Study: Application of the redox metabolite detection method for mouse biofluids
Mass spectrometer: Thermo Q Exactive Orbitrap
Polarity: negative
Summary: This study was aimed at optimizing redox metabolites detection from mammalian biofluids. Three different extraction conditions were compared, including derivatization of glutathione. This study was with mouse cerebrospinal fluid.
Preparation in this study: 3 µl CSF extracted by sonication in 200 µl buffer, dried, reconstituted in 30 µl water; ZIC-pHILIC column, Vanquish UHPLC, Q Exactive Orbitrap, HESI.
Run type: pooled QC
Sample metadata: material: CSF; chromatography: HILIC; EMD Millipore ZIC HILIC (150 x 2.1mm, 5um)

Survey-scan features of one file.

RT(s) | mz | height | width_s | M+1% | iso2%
361 | 135.971 | 1.7e6 | 78 | - | -
361 | 260.993 | 1.1e6 | 4 | 16 | 10
361 | 350.975 | 8.8e5 | 4 | 15 | 7
361 | 812.923 | 8.8e5 | 6 | 34 | 24
361 | 187.042 | 8.3e5 | 6 | - | -
362 | 394.965 | 1.4e8 | 4 | 16 | 8
362 | 257.981 | 2.5e7 | 4 | 12 | 11
362 | 306.985 | 1.2e7 | 4 | 12 | 9
362 | 426.937 | 2.5e6 | 4 | 16 | 15
362 | 229.986 | 2.3e6 | 4 | 12 | 11
362 | 790.942 | 9.4e6 | 4 | 34 | 22
362 | 153.997 | 8.4e6 | 7 | 6 | 4
362 | 169.992 | 2.0e6 | 6 | 6 | -
367 | 347.026 | 7.0e5 | 25 | 17 | -
370 | 394.965 | 1.3e8 | 3 | 17 | 8
370 | 257.981 | 1.9e7 | 3 | 14 | 13
370 | 306.985 | 1.1e7 | 3 | 12 | 8
370 | 790.942 | 9.0e6 | 6 | 35 | 23
370 | 426.937 | 2.4e6 | 3 | 19 | 11
370 | 138.986 | 2.2e6 | 6 | 9 | -
370 | 229.986 | 1.9e6 | 3 | 12 | 7
370 | 260.993 | 1.0e6 | 3 | 10 | 8
370 | 350.976 | 6.9e5 | 3 | 9 | -
370 | 812.923 | 6.7e5 | 6 | 27 | 23
371 | 364.991 | 1.6e7 | 8 | 16 | 9
371 | 173.009 | 4.0e6 | 22 | 7 | 2
371 | 142.999 | 1.2e6 | 22 | - | -
371 | 99.009 | 9.8e5 | 13 | - | -
372 | 274.000 | 2.3e6 | 9 | 12 | 8
372 | 230.010 | 6.5e5 | 10 | 12 | -
373 | 128.035 | 1.6e6 | 6 | - | -
373 | 111.009 | 1.5e6 | 28 | - | -
373 | 233.030 | 1.4e6 | 22 | 10 | -
373 | 254.015 | 1.1e6 | 27 | - | -
373 | 112.988 | 8.2e5 | 18 | 5 | -
374 | 147.030 | 2.3e6 | 37 | 5 | -
374 | 190.036 | 1.2e6 | 39 | - | -
376 | 394.965 | 1.1e8 | 3 | 17 | 8
376 | 257.981 | 3.1e7 | 3 | 13 | 10
376 | 306.985 | 9.3e6 | 3 | 14 | 9
